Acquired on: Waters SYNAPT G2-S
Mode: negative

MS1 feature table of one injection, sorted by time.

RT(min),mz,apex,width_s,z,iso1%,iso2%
11.86,183.012,4.7e2,17,-,-,-
11.90,145.051,2.8e2,20,-,-,-
11.93,228.981,2.5e2,10,-,-,-
11.93,117.928,2.3e2,32,-,-,-
11.94,695.547,2.8e2,17,1,53,-
11.96,200.499,3.4e2,7,-,-,-
11.98,411.242,3.6e2,11,-,-,-
11.98,143.036,2.4e2,7,-,-,-
11.99,391.226,6.6e2,48,-,-,-
11.99,405.193,4.5e2,11,-,-,-
12.03,465.306,2.5e2,23,-,-,-
12.05,307.195,1.1e3,14,1,11,-
12.05,195.039,2.4e2,10,-,-,-
12.06,438.955,5.5e2,22,-,-,-
12.13,770.515,3.6e2,9,1,59,-
12.13,571.289,2.9e2,34,-,-,-
12.14,130.041,6.1e2,56,-,-,-
12.14,266.152,3.6e2,10,-,-,-
12.14,205.014,3.6e2,18,-,-,-
12.14,381.174,2.9e2,41,-,-,-
12.14,547.019,2.9e2,14,-,-,-
12.16,341.143,2.5e2,16,-,-,-
12.16,526.040,2.3e2,18,-,-,-
12.18,455.270,2.8e2,6,-,-,-
12.18,149.995,2.5e2,38,-,-,-
12.19,255.233,2.4e2,13,-,-,-
12.19,178.051,2.3e2,12,-,-,-
12.29,207.994,3.0e2,16,-,-,-
12.31,381.232,3.0e3,11,1,21,-
12.31,393.175,5.1e2,6,-,-,-
12.34,134.036,2.9e2,19,-,-,-
12.36,341.142,2.9e2,4,-,-,-
12.36,465.308,2.4e2,11,-,-,-
12.38,296.948,2.6e2,16,-,-,-
12.38,320.933,2.6e2,15,-,-,-
12.39,205.978,3.0e2,5,-,-,-
12.39,431.198,2.7e2,9,-,-,-
12.39,425.252,2.3e2,7,-,-,-
12.41,327.183,8.4e2,20,-,-,-
12.41,393.172,7.0e2,22,-,-,-
